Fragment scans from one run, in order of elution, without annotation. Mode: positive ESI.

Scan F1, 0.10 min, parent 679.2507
337.104 42.7; 338.106 8.0; 365.137 100.0; 366.140 24.4; 622.032 3.4

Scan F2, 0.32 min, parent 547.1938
233.078 18.2; 234.079 1.9; 337.103 100.0; 338.107 22.3; 339.105 2.3

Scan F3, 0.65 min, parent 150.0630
77.039 17.2; 95.050 27.2; 105.036 100.0; 106.037 5.3

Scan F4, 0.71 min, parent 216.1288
105.035 100.0; 133.074 50.8; 158.080 58.0; 173.107 96.9; 174.105 32.9; 179.000 42.6; 197.011 95.3; 198.102 30.1; 216.131 78.3

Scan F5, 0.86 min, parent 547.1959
233.040 1.3; 233.076 13.4; 234.082 2.9; 337.104 100.0; 338.108 27.3; 339.107 3.2

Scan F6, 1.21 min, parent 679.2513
149.062 1.7; 243.101 2.6; 337.105 53.0; 338.107 10.7; 365.135 100.0; 366.139 22.1; 367.142 2.2; 391.088 2.1; 622.038 2.0

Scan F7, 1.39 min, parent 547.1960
197.012 1.6; 215.024 1.2; 233.078 13.0; 234.083 3.3; 337.105 100.0; 338.107 24.5; 339.107 2.5; 399.077 1.2

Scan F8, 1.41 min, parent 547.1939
233.077 13.3; 234.079 3.2; 337.104 100.0; 338.107 18.5; 339.109 2.9

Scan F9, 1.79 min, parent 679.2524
337.105 52.9; 338.105 7.8; 339.111 1.9; 365.069 2.3; 365.136 100.0; 366.138 24.1; 407.052 2.1; 622.031 2.3

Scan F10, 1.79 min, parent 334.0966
105.015 3.5; 105.034 22.1; 106.037 3.2; 149.059 100.0; 150.064 12.4; 178.998 2.3; 197.014 2.9; 215.023 5.3

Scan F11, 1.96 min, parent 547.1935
233.077 12.7; 337.104 100.0; 338.108 18.8; 339.108 3.8

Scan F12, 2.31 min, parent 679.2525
243.094 1.9; 337.104 49.6; 338.107 9.0; 365.135 100.0; 366.139 19.7; 367.142 3.0

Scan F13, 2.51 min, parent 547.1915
233.076 11.7; 234.079 1.6; 285.062 1.3; 337.041 1.9; 337.104 100.0; 338.109 18.6; 339.110 1.4

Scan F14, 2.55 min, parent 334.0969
105.015 2.1; 105.035 25.1; 106.037 2.7; 149.060 100.0; 150.062 14.7; 197.014 2.7; 215.022 3.9

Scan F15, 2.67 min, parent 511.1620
233.078 100.0; 234.080 13.5; 235.085 2.2; 301.072 52.7; 302.073 11.1; 303.072 1.8; 344.052 2.4; 371.067 2.9

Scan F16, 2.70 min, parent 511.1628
233.078 100.0; 234.082 16.6; 301.073 65.7; 302.076 12.6; 407.057 3.4

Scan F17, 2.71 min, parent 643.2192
149.059 7.1; 279.088 4.1; 301.069 11.2; 302.078 3.4; 334.095 2.9; 337.108 8.0; 338.107 2.6; 365.135 100.0; 366.141 26.9; 367.143 6.0; 371.071 3.4; 581.998 2.4; 602.024 13.2; 622.022 2.4

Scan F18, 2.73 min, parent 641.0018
149.057 2.6; 243.095 3.6; 279.089 3.4; 301.073 7.9; 334.100 2.4; 337.102 6.8; 365.135 100.0; 366.139 15.3; 367.138 2.1; 371.067 3.7; 602.020 15.3; 613.137 2.2

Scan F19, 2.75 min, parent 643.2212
149.058 2.2; 301.075 10.8; 337.100 3.0; 365.136 100.0; 366.139 20.4; 367.145 3.6; 371.069 3.8; 381.049 1.6; 391.089 1.7; 602.024 12.8; 603.036 2.8; 613.135 1.6; 631.135 1.9

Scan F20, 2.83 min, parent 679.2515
337.106 43.3; 338.108 10.9; 365.136 100.0; 366.139 17.7; 367.138 1.6; 391.091 1.6; 622.027 2.2

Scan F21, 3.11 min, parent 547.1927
215.025 1.1; 233.078 17.9; 234.083 1.8; 267.044 1.4; 337.105 100.0; 338.108 20.6; 339.107 3.2; 407.054 2.7; 417.090 1.4

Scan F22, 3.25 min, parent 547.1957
233.077 13.8; 337.104 100.0; 338.107 22.1; 339.113 1.3; 371.085 1.2; 399.074 1.3; 407.060 1.5

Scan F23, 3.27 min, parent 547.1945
233.076 12.3; 234.080 1.6; 337.105 100.0; 338.106 20.1; 339.112 1.9; 407.058 1.3

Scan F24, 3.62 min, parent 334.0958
105.034 33.3; 106.034 2.2; 149.020 2.4; 149.059 100.0; 150.063 12.6; 179.001 2.0; 197.009 1.5; 215.020 4.8; 233.033 1.7; 285.064 1.8

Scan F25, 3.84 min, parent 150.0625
77.039 17.3; 95.050 26.2; 105.010 5.3; 105.034 100.0

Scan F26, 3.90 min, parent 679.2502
337.104 43.8; 338.107 14.0; 365.136 100.0; 366.139 27.9; 367.139 1.7

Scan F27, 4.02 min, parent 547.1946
233.077 13.8; 234.082 2.4; 285.070 1.3; 337.104 100.0; 338.106 20.8; 339.110 3.5; 407.053 2.2

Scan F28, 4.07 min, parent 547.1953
197.005 1.3; 233.078 11.5; 234.079 1.5; 337.104 100.0; 338.109 20.4; 339.107 2.2

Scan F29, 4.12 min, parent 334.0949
105.034 25.7; 106.037 2.4; 149.059 100.0; 150.064 9.8; 179.002 2.9; 197.011 3.3; 215.024 4.6

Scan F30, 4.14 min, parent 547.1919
233.077 11.6; 337.105 100.0; 338.105 16.4; 339.109 2.7; 407.063 2.0

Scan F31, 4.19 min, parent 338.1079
215.023 63.3; 338.105 100.0

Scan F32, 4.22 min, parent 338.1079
197.011 43.9; 215.020 57.5; 216.026 18.4; 338.106 100.0

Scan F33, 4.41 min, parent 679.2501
243.100 1.4; 337.104 44.1; 338.108 7.4; 339.114 2.2; 365.136 100.0; 366.140 22.0; 367.142 2.9; 622.018 1.7

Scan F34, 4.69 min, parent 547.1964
233.077 16.6; 337.104 100.0; 338.108 27.1; 339.105 2.2; 407.057 2.1; 409.048 2.0; 494.004 1.6

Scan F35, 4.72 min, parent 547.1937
233.077 14.4; 234.083 2.9; 337.105 100.0; 338.109 22.1; 339.112 6.2

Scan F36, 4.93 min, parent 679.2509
243.103 2.1; 337.105 54.3; 338.108 9.4; 339.111 3.0; 365.135 100.0; 366.140 29.9; 367.140 3.3; 622.023 1.9

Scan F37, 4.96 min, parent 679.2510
243.102 1.8; 337.105 53.6; 338.108 11.7; 365.135 100.0; 366.089 1.7; 366.139 22.9; 367.144 3.5; 622.033 1.7

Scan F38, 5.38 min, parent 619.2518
248.980 2.2; 269.935 2.3; 287.947 2.5; 289.941 2.8; 290.926 2.4; 291.937 3.0; 311.948 2.3; 329.955 2.9; 331.951 7.9; 333.950 2.2; 349.963 2.7; 351.959 7.0; 352.940 2.6; 353.953 3.4; 373.964 2.6; 393.971 15.1; 395.967 3.0; 409.162 61.0; 410.165 16.4; 411.166 2.5; 411.979 2.3; 413.976 12.7; 415.972 12.3; 416.956 2.1; 455.986 17.5; 457.983 5.1; 475.995 19.6; 477.989 31.7; 478.982 4.0; 494.006 2.2; 539.908 2.0; 540.006 100.0; 541.009 10.4; 558.016 30.1; 559.018 3.4; 602.023 2.2

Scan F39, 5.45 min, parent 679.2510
337.104 54.1; 338.108 9.0; 365.073 3.0; 365.134 100.0; 366.140 19.3; 367.145 2.8; 391.087 2.7

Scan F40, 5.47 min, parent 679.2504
337.104 48.3; 338.109 8.5; 365.136 100.0; 366.136 19.4; 367.142 1.6

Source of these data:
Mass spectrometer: maXis
Study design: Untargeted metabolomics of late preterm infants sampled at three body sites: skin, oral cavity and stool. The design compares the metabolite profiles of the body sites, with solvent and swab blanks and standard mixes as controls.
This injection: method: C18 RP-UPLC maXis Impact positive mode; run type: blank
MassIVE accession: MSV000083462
